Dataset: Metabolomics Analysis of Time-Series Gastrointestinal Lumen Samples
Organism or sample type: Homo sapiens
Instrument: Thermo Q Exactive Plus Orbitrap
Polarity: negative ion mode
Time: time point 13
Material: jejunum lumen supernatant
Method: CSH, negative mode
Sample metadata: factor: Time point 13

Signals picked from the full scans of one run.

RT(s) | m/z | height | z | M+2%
275 | 837.5714 | 1.5e5 | - | -
276 | 792.5828 | 1.3e5 | - | -
276 | 137.0259 | 1.6e5 | - | -
276 | 733.5656 | 8.9e4 | - | -
276 | 768.5382 | 3.0e5 | 1 | -
277 | 373.0089 | 1.3e5 | - | -
277 | 732.5618 | 2.1e5 | - | -
277 | 387.0249 | 9.6e4 | - | -
277 | 770.5377 | 9.8e4 | - | -
278 | 212.0139 | 9.2e5 | - | -
278 | 215.0812 | 1.1e5 | - | -
279 | 287.9105 | 1.1e5 | - | -
279 | 300.9111 | 1.0e5 | - | -
280 | 276.9419 | 9.6e4 | - | -
280 | 209.9335 | 9.4e4 | - | -
280 | 744.5532 | 3.6e5 | 1 | -
280 | 445.3676 | 1.2e5 | - | -
280 | 212.9261 | 2.7e5 | - | -
280 | 211.2264 | 2.4e5 | - | -
282 | 760.5560 | 4.5e5 | 1 | -
282 | 439.2822 | 1.7e5 | - | -
283 | 777.5465 | 3.8e5 | 1 | -
283 | 856.5750 | 3.2e5 | 1 | -
283 | 212.0995 | 2.1e5 | - | -
283 | 445.3522 | 2.0e5 | - | -
283 | 788.5518 | 1.4e5 | - | -
283 | 264.0156 | 9.7e4 | - | -
283 | 212.0481 | 1.6e5 | - | -
283 | 330.9989 | 9.0e4 | - | -
284 | 213.0211 | 1.6e5 | - | -
284 | 842.5592 | 1.5e5 | - | -
284 | 694.5008 | 9.4e4 | - | -
284 | 201.0241 | 9.3e4 | - | -
284 | 135.0343 | 2.2e5 | - | -
284 | 846.6322 | 1.9e5 | - | -
284 | 754.5321 | 1.7e5 | - | -
284 | 214.0648 | 1.3e5 | - | -
285 | 887.5641 | 1.6e5 | 1 | -
285 | 426.9320 | 1.0e5 | - | -
285 | 484.3288 | 1.2e5 | - | -
285 | 171.1376 | 1.7e5 | - | -
286 | 213.1347 | 1.4e5 | - | -
286 | 435.3437 | 1.1e5 | - | -
286 | 240.9445 | 9.3e4 | - | -
287 | 850.5701 | 1.8e5 | - | -
287 | 761.5815 | 2.6e5 | 1 | -
287 | 379.3568 | 2.5e5 | - | -
287 | 135.0341 | 2.2e5 | - | -
287 | 415.3054 | 1.0e5 | - | -
288 | 137.0259 | 1.4e5 | - | -
288 | 447.2169 | 1.2e5 | - | -
288 | 227.2005 | 1.1e5 | - | -
288 | 446.2220 | 9.7e4 | - | -
288 | 212.0516 | 2.3e5 | - | -
288 | 409.2432 | 1.4e5 | - | -
288 | 196.0237 | 1.1e5 | - | -
288 | 394.2616 | 1.6e5 | - | -
288 | 749.5315 | 1.2e5 | - | -
289 | 508.3476 | 1.8e5 | 1 | -
289 | 213.0192 | 1.5e5 | - | -
289 | 215.0810 | 1.2e5 | - | -
289 | 770.5688 | 5.4e5 | 1 | -
289 | 648.3689 | 1.1e5 | - | -
290 | 212.9265 | 2.9e5 | - | -
290 | 466.3520 | 1.5e5 | - | -
291 | 807.7209 | 2.6e5 | 1 | -
291 | 212.0482 | 1.8e5 | - | -
291 | 135.0343 | 2.7e5 | - | -
291 | 199.1691 | 1.6e5 | - | -
291 | 236.9703 | 1.2e5 | - | -
292 | 139.0054 | 6.0e5 | - | -
292 | 344.1344 | 3.4e5 | - | -
292 | 533.4206 | 2.2e5 | - | -
292 | 446.3615 | 1.4e5 | - | -
292 | 269.2478 | 1.2e5 | - | -
292 | 341.2685 | 1.1e5 | - | -
292 | 485.3595 | 1.2e5 | - | -
293 | 184.0421 | 5.6e5 | - | -
293 | 442.3335 | 3.4e5 | - | -
293 | 226.0894 | 1.5e5 | - | -
293 | 304.2102 | 1.4e5 | - | -
293 | 302.0875 | 1.1e5 | - | -
293 | 126.0908 | 1.1e5 | - | -
293 | 464.3287 | 8.3e5 | - | -
293 | 447.2166 | 2.5e5 | - | -
293 | 359.1523 | 2.2e5 | - | -
293 | 396.9290 | 1.9e5 | - | -
293 | 429.3721 | 1.7e5 | - | -
293 | 358.9449 | 1.6e5 | - | -
293 | 297.1519 | 1.5e5 | - | -
293 | 209.0033 | 1.5e5 | - | -
293 | 157.0854 | 1.5e5 | - | -
293 | 418.9116 | 1.3e5 | - | -
293 | 274.1803 | 1.2e5 | - | -
293 | 750.5275 | 8.6e5 | 1 | 37
293 | 325.1831 | 3.6e5 | - | -
293 | 212.9262 | 3.3e5 | - | -
293 | 393.2828 | 3.1e5 | 1 | -
293 | 230.0479 | 2.7e5 | - | -
293 | 577.4129 | 2.1e5 | - | -
293 | 336.9087 | 1.5e5 | - | -
293 | 209.0657 | 1.2e5 | - | -
293 | 405.3025 | 1.2e5 | - | -
293 | 240.9445 | 1.2e5 | - | -
294 | 211.2264 | 3.2e5 | - | -
294 | 316.1028 | 3.1e5 | - | -
294 | 137.0259 | 2.1e5 | - | -
294 | 383.1732 | 1.3e5 | - | -
294 | 300.9111 | 1.2e5 | - | -
294 | 455.2490 | 1.2e5 | - | -
294 | 445.2200 | 4.7e5 | 1 | -
294 | 394.2615 | 4.1e5 | - | -
294 | 419.3185 | 3.5e5 | 1 | -
294 | 166.0314 | 3.2e5 | - | -
294 | 254.9600 | 2.7e5 | - | -
294 | 269.0874 | 2.6e5 | - | -
294 | 471.3827 | 2.2e5 | - | -
294 | 218.9622 | 1.8e5 | - | -
294 | 405.2662 | 1.8e5 | - | -
294 | 297.9964 | 1.7e5 | - | -
294 | 256.0820 | 1.7e5 | - | -
294 | 287.9932 | 1.7e5 | - | -
294 | 393.2946 | 1.6e5 | - | -
294 | 344.9293 | 1.5e5 | - | -
294 | 336.9630 | 1.4e5 | - | -
294 | 404.8959 | 1.4e5 | - | -
294 | 352.2118 | 1.3e5 | - | -
294 | 371.2354 | 1.2e5 | - | -
295 | 492.3604 | 9.2e5 | 1 | -
295 | 433.3338 | 7.4e5 | 1 | -
295 | 614.4904 | 4.2e5 | 1 | 34
295 | 298.1290 | 4.2e5 | - | -
295 | 465.3248 | 3.2e5 | - | -
295 | 197.0473 | 2.6e5 | - | -
295 | 314.9267 | 2.6e5 | - | -
295 | 672.4134 | 2.4e5 | 1 | -
295 | 414.8858 | 1.6e5 | - | -
295 | 619.4599 | 1.4e5 | - | -
295 | 612.3919 | 1.4e5 | - | -
295 | 126.3434 | 1.4e5 | - | -
295 | 286.1106 | 1.4e5 | - | -
295 | 265.1467 | 1.2e5 | - | -
295 | 407.2822 | 1.2e5 | - | -
295 | 578.8372 | 1.1e5 | - | -
295 | 583.3503 | 1.1e5 | - | -
295 | 789.5275 | 3.0e5 | - | -
295 | 284.2667 | 2.1e5 | - | -
295 | 276.9420 | 1.4e5 | - | -
295 | 272.0951 | 1.1e5 | - | -
295 | 236.1040 | 9.4e4 | - | -
295 | 449.3110 | 7.1e5 | 1 | -
295 | 638.5350 | 2.6e5 | 1 | -
295 | 290.1750 | 1.2e5 | - | -
295 | 533.4035 | 1.1e5 | 1 | -
296 | 813.5719 | 2.8e5 | 1 | -
296 | 440.9476 | 1.0e5 | - | -
296 | 445.3524 | 2.5e5 | - | -
296 | 291.0065 | 1.9e5 | - | -
296 | 146.0232 | 1.2e5 | - | -
297 | 486.8981 | 9.3e4 | - | -
297 | 639.4283 | 1.7e5 | - | -
298 | 213.1327 | 1.6e5 | - | -
298 | 212.1032 | 9.4e4 | - | -
298 | 233.9229 | 1.9e5 | - | -
298 | 439.2819 | 1.7e5 | - | -
298 | 334.1055 | 1.1e5 | - | -
298 | 915.5975 | 1.1e5 | 1 | -
299 | 373.0090 | 1.4e5 | - | -
299 | 586.4587 | 1.1e5 | - | -
299 | 330.9988 | 9.4e4 | - | -
299 | 212.0462 | 1.3e5 | - | -
299 | 212.0206 | 8.9e5 | - | -
299 | 116.9709 | 1.6e5 | - | -
299 | 396.9293 | 1.5e5 | - | -
300 | 358.9938 | 1.1e5 | - | -
300 | 115.9191 | 1.0e5 | - | -
300 | 159.9741 | 1.8e5 | - | -
300 | 366.9923 | 9.5e4 | - | -
300 | 544.4485 | 3.7e5 | 1 | 36
301 | 568.4927 | 1.5e5 | - | -
301 | 864.5701 | 1.2e5 | - | -
301 | 284.9894 | 9.9e4 | - | -
301 | 212.1338 | 8.8e5 | - | -
301 | 156.9417 | 2.5e5 | - | -
301 | 496.8883 | 1.0e5 | - | -
301 | 305.0220 | 1.9e5 | - | -
301 | 387.0249 | 1.2e5 | - | -
301 | 370.8674 | 1.1e5 | - | -
301 | 209.9334 | 1.0e5 | - | -
302 | 288.9077 | 2.9e5 | - | -
302 | 863.5631 | 2.5e5 | - | -
302 | 734.5325 | 1.6e5 | 1 | -
302 | 473.3982 | 1.1e5 | - | -
302 | 414.8860 | 1.1e5 | - | -
302 | 758.5771 | 1.0e5 | - | -
302 | 763.5952 | 1.0e5 | - | -
302 | 212.0481 | 1.9e5 | - | -
302 | 864.5845 | 1.7e5 | 1 | -
302 | 213.1358 | 1.4e5 | - | -
302 | 374.8934 | 1.3e5 | - | -
303 | 596.4800 | 1.4e5 | - | -
303 | 156.9795 | 1.1e5 | - | -
303 | 268.9003 | 9.6e4 | - | -
303 | 142.0394 | 9.4e4 | - | -
303 | 135.0342 | 2.2e5 | - | -
303 | 121.0279 | 1.3e5 | - | -
303 | 114.9347 | 1.0e5 | - | -
303 | 409.2433 | 9.9e4 | - | -
304 | 481.3289 | 8.0e5 | 1 | 40
304 | 232.9781 | 2.4e5 | - | -
304 | 508.3478 | 2.1e5 | - | -
304 | 394.2614 | 1.7e5 | - | -
304 | 220.0189 | 1.6e5 | - | -
304 | 370.2426 | 1.5e5 | - | -
304 | 287.9932 | 1.5e5 | - | -
304 | 297.1520 | 1.2e5 | - | -
304 | 311.1676 | 3.5e5 | - | -
304 | 923.4960 | 2.9e5 | 1 | 56
304 | 211.2245 | 2.3e5 | - | -
304 | 913.5371 | 2.2e5 | 1 | -
304 | 565.5183 | 1.9e5 | - | -
304 | 137.0259 | 1.7e5 | - | -
304 | 383.1735 | 1.4e5 | - | -
304 | 922.6265 | 1.2e5 | - | -
305 | 197.0473 | 2.0e5 | - | -
305 | 186.1123 | 1.3e5 | - | -
305 | 215.0809 | 1.1e5 | - | -
306 | 445.3523 | 2.8e5 | 1 | -
306 | 784.5836 | 2.6e5 | - | -
306 | 187.3828 | 8.0e5 | - | -
306 | 449.3107 | 7.4e5 | 1 | -
306 | 832.5381 | 6.8e5 | 1 | -
306 | 298.1289 | 4.7e5 | - | -
306 | 187.3882 | 4.1e5 | - | -
306 | 187.6337 | 3.6e5 | - | -
306 | 419.3183 | 3.4e5 | 1 | -
306 | 143.1062 | 2.9e5 | - | -
306 | 1500.0711 | 2.9e5 | 1 | -
306 | 701.5581 | 2.8e5 | 1 | -
306 | 212.0958 | 2.6e5 | - | -
306 | 749.1456 | 2.5e5 | - | -
306 | 1466.1118 | 2.3e5 | - | -
306 | 187.6389 | 2.1e5 | - | -
307 | 358.1499 | 8.6e5 | 1 | -
307 | 817.5189 | 3.1e5 | - | -
307 | 294.1783 | 1.8e5 | - | -
307 | 213.0220 | 1.7e5 | - | -
307 | 857.5980 | 5.3e5 | 1 | -
307 | 433.3338 | 5.0e5 | 1 | -
307 | 1467.1092 | 3.7e5 | 1 | -
307 | 316.1030 | 2.7e5 | - | -
307 | 282.2507 | 1.9e5 | - | -
307 | 393.2941 | 1.9e5 | - | -
307 | 256.0819 | 1.8e5 | - | -
307 | 594.5082 | 1.8e5 | - | -
307 | 409.4035 | 1.6e5 | - | -
307 | 716.5658 | 3.1e5 | - | -
307 | 135.0343 | 2.6e5 | - | -
307 | 843.5822 | 2.6e5 | - | -
307 | 157.0854 | 1.4e5 | - | -
307 | 215.0811 | 1.3e5 | - | -
308 | 293.1748 | 9.4e5 | - | -
308 | 423.4194 | 8.5e5 | 1 | -
308 | 393.3725 | 7.3e5 | 1 | -
308 | 344.1342 | 3.7e5 | - | -
308 | 166.0314 | 3.1e5 | - | -
308 | 256.2352 | 3.0e5 | - | -
308 | 269.0874 | 1.6e5 | - | -
308 | 413.3620 | 1.6e5 | - | -
308 | 577.4126 | 1.3e5 | - | -
308 | 523.3081 | 1.3e5 | - | -
308 | 463.3446 | 4.2e5 | 1 | 73
308 | 449.3594 | 2.4e5 | - | -
308 | 230.0479 | 2.2e5 | - | -
308 | 226.0896 | 1.7e5 | - | -
309 | 232.9781 | 2.4e5 | - | -
309 | 717.5703 | 1.1e5 | - | -
309 | 469.2641 | 2.4e5 | - | -
309 | 262.0200 | 2.1e5 | - | -
309 | 159.1012 | 1.2e5 | - | -
309 | 435.3436 | 1.1e5 | - | -
309 | 403.3050 | 1.1e5 | - | -
309 | 173.9560 | 2.8e5 | - | -
309 | 370.2427 | 1.6e5 | - | -
309 | 409.2432 | 1.4e5 | - | -
310 | 552.4980 | 2.4e5 | - | -
310 | 279.2317 | 1.7e5 | - | -
310 | 199.1692 | 1.5e5 | - | -
311 | 588.4748 | 8.6e5 | 1 | 32
311 | 612.5192 | 2.5e5 | 1 | -
311 | 135.0342 | 2.4e5 | - | -
311 | 292.9448 | 1.3e5 | - | -
311 | 215.0808 | 9.7e4 | - | -
311 | 264.0156 | 9.6e4 | - | -
311 | 210.9303 | 3.9e5 | - | -
311 | 218.9625 | 9.6e4 | - | -
312 | 211.2264 | 2.3e5 | - | -
312 | 448.3418 | 1.1e5 | - | -
312 | 381.0082 | 1.0e5 | - | -
312 | 776.5436 | 1.4e5 | - | -
312 | 772.5841 | 1.2e5 | - | -
312 | 591.4756 | 9.9e4 | - | -
313 | 208.9335 | 7.2e5 | - | -
313 | 286.9109 | 4.1e5 | - | -
313 | 116.9709 | 1.7e5 | - | -
313 | 240.9444 | 9.8e4 | - | -
313 | 212.1340 | 7.3e5 | - | -
314 | 445.2200 | 3.3e5 | - | -
314 | 234.9197 | 2.8e5 | - | -
314 | 288.9077 | 2.5e5 | - | -
314 | 334.1054 | 1.3e5 | - | -
314 | 344.9291 | 1.2e5 | - | -
315 | 143.0196 | 1.1e5 | - | -
315 | 596.4799 | 9.9e4 | - | -
315 | 155.9454 | 1.9e5 | - | -
316 | 233.9230 | 2.1e5 | - | -
316 | 212.0993 | 1.9e5 | - | -
316 | 220.0189 | 1.8e5 | - | -
316 | 736.5476 | 1.5e5 | - | -
317 | 335.0763 | 1.3e5 | - | -
317 | 211.2264 | 2.1e5 | - | -
317 | 213.1333 | 1.5e5 | - | -
318 | 904.6170 | 6.0e5 | 1 | 20
318 | 297.9965 | 1.5e5 | - | -
318 | 447.2170 | 1.2e5 | - | -
318 | 212.0211 | 7.2e5 | - | -
318 | 590.4907 | 2.6e5 | 1 | 18
318 | 439.2819 | 1.7e5 | - | -
318 | 116.0238 | 1.1e5 | - | -
318 | 426.9319 | 1.1e5 | - | -
318 | 614.5345 | 1.0e5 | - | -
318 | 215.0808 | 9.0e4 | - | -
319 | 373.0092 | 1.9e5 | - | -
319 | 300.9111 | 1.0e5 | - | -
319 | 156.9795 | 1.1e5 | - | -
319 | 276.9420 | 9.9e4 | - | -
319 | 330.9988 | 8.9e4 | - | -
320 | 558.4646 | 2.8e5 | 1 | -
320 | 175.9517 | 9.7e4 | - | -
320 | 156.9419 | 1.7e5 | - | -
320 | 213.0220 | 1.6e5 | - | -
321 | 588.4750 | 1.1e5 | - | -
321 | 115.9191 | 1.0e5 | - | -
321 | 508.3477 | 2.3e5 | - | -
321 | 212.0450 | 1.2e5 | - | -
322 | 802.6029 | 5.7e5 | 1 | 11
322 | 742.5820 | 5.4e5 | 1 | -
322 | 582.5092 | 1.3e5 | - | -
322 | 215.0809 | 9.5e4 | - | -
322 | 445.3524 | 3.4e5 | 1 | -
322 | 220.0189 | 1.8e5 | - | -
322 | 910.6269 | 1.8e5 | - | -
322 | 788.5886 | 1.7e5 | - | -
322 | 393.2944 | 1.7e5 | - | -
322 | 196.0237 | 1.1e5 | - | -
322 | 276.9905 | 1.0e5 | - | -
323 | 202.9861 | 2.2e5 | - | -
323 | 418.9114 | 1.4e5 | - | -
323 | 212.1338 | 8.3e5 | - | -
323 | 139.0054 | 5.1e5 | - | -
323 | 284.2667 | 1.6e5 | - | -
323 | 440.9476 | 9.9e4 | - | -
324 | 230.0480 | 3.0e5 | - | -
324 | 282.2509 | 1.8e5 | - | -
324 | 672.4135 | 1.2e5 | - | -
324 | 126.3433 | 1.1e5 | - | -
324 | 142.0394 | 1.1e5 | - | -
324 | 288.0296 | 1.0e5 | - | -
324 | 358.1500 | 8.9e5 | 1 | -
324 | 449.3110 | 5.8e5 | 1 | -
324 | 298.1290 | 3.8e5 | - | -
324 | 419.3184 | 3.7e5 | 1 | -
324 | 862.6055 | 3.5e5 | 1 | -
324 | 577.4128 | 2.0e5 | 1 | -
324 | 619.4597 | 1.4e5 | - | -
324 | 287.9933 | 1.4e5 | - | -
324 | 274.1804 | 1.3e5 | - | -
324 | 173.1168 | 1.0e5 | - | -
325 | 293.1748 | 7.7e5 | - | -
325 | 344.1344 | 3.5e5 | 1 | -
325 | 135.0342 | 2.6e5 | - | -
325 | 379.2669 | 1.1e5 | - | -
325 | 126.9996 | 9.5e5 | - | -
325 | 378.2749 | 4.8e5 | - | -
325 | 533.4048 | 1.3e5 | - | -
325 | 433.3339 | 5.6e5 | 1 | -
325 | 493.3570 | 2.2e5 | - | -
325 | 157.0854 | 1.6e5 | - | -
325 | 226.0896 | 1.3e5 | - | -
325 | 302.0875 | 1.2e5 | - | -
326 | 316.1030 | 3.1e5 | - | -
326 | 393.2830 | 2.9e5 | - | -
326 | 211.2263 | 2.4e5 | - | -
326 | 294.1783 | 2.0e5 | - | -
326 | 197.0473 | 2.0e5 | - | -
326 | 269.0875 | 1.7e5 | - | -
326 | 396.9293 | 1.7e5 | - | -
326 | 256.0820 | 1.6e5 | - | -
326 | 387.0248 | 1.3e5 | - | -
326 | 336.9088 | 1.3e5 | - | -
